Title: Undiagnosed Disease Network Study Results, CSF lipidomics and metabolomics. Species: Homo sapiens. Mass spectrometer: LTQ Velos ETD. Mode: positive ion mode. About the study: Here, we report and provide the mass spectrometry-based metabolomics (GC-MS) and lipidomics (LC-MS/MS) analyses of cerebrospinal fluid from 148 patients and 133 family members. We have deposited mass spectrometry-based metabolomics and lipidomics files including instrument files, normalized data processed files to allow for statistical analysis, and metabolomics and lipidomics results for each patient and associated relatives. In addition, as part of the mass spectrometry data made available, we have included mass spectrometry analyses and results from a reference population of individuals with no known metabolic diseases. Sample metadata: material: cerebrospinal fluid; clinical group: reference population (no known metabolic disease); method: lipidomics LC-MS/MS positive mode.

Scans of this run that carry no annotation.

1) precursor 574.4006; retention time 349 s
big peaks (>30%):
556.4082 / 557.4127
mid-size peaks (5-30%):
514.3074 / 516.2789 / 517.3162 / 520.8942 / 529.2745 / 539.2708 / 555.6112 / 565.3392

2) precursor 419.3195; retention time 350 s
big peaks (>30%):
163.1166 / 191.0894 / 192.0954 / 209.1219
mid-size peaks (5-30%):
162.1104 / 190.0832 / 373.3147
small peaks (<5%):
133.0838 / 208.1159 / 372.3089

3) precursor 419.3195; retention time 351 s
big peaks (>30%):
209.1079
mid-size peaks (5-30%):
163.1383 / 191.1238 / 192.1151 / 208.1553 / 372.3113 / 373.3202 / 400.3272 / 401.3150

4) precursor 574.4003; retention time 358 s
big peaks (>30%):
488.3156 / 514.1413 / 515.3933 / 516.3805 / 538.1465 / 555.4571 / 556.2455 / 557.4157 / 565.1143
mid-size peaks (5-30%):
480.8875

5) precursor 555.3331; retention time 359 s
big peaks (>30%):
487.4017 / 495.2395 / 497.1570 / 499.2188 / 523.0613 / 536.6514 / 537.2767 / 538.3878 / 546.8681 / 549.0696

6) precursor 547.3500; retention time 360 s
big peaks (>30%):
364.2256 / 383.2312 / 384.2626 / 408.3109 / 487.2060 / 529.3417 / 530.3676
mid-size peaks (5-30%):
320.3294 / 363.2288 / 407.2836

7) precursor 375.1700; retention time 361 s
big peaks (>30%):
319.1093 / 375.1721
mid-size peaks (5-30%):
263.0468

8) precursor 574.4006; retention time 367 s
big peaks (>30%):
125.9637 / 152.9327 / 166.0164 / 200.8158 / 330.6504 / 375.1639 / 431.2382 / 432.2412 / 544.3387 / 553.1200

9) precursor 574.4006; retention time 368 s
big peaks (>30%):
480.7210 / 481.5131 / 487.2806 / 488.2230 / 556.5118
mid-size peaks (5-30%):
482.3773 / 539.0258 / 555.5709 / 557.3901 / 566.1166

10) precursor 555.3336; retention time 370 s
big peaks (>30%):
487.2194 / 488.3209 / 489.0882
mid-size peaks (5-30%):
313.3049 / 424.2001 / 492.4546 / 497.3770 / 510.7719 / 537.5354 / 547.0012

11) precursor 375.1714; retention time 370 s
big peaks (>30%):
263.0469 / 319.1094 / 375.1723

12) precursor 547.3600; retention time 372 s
big peaks (>30%):
487.3185 / 529.3268 / 530.4196
mid-size peaks (5-30%):
237.2470 / 432.0620 / 488.4019 / 491.2497 / 538.1887
small peaks (<5%):
219.0487 / 503.1378
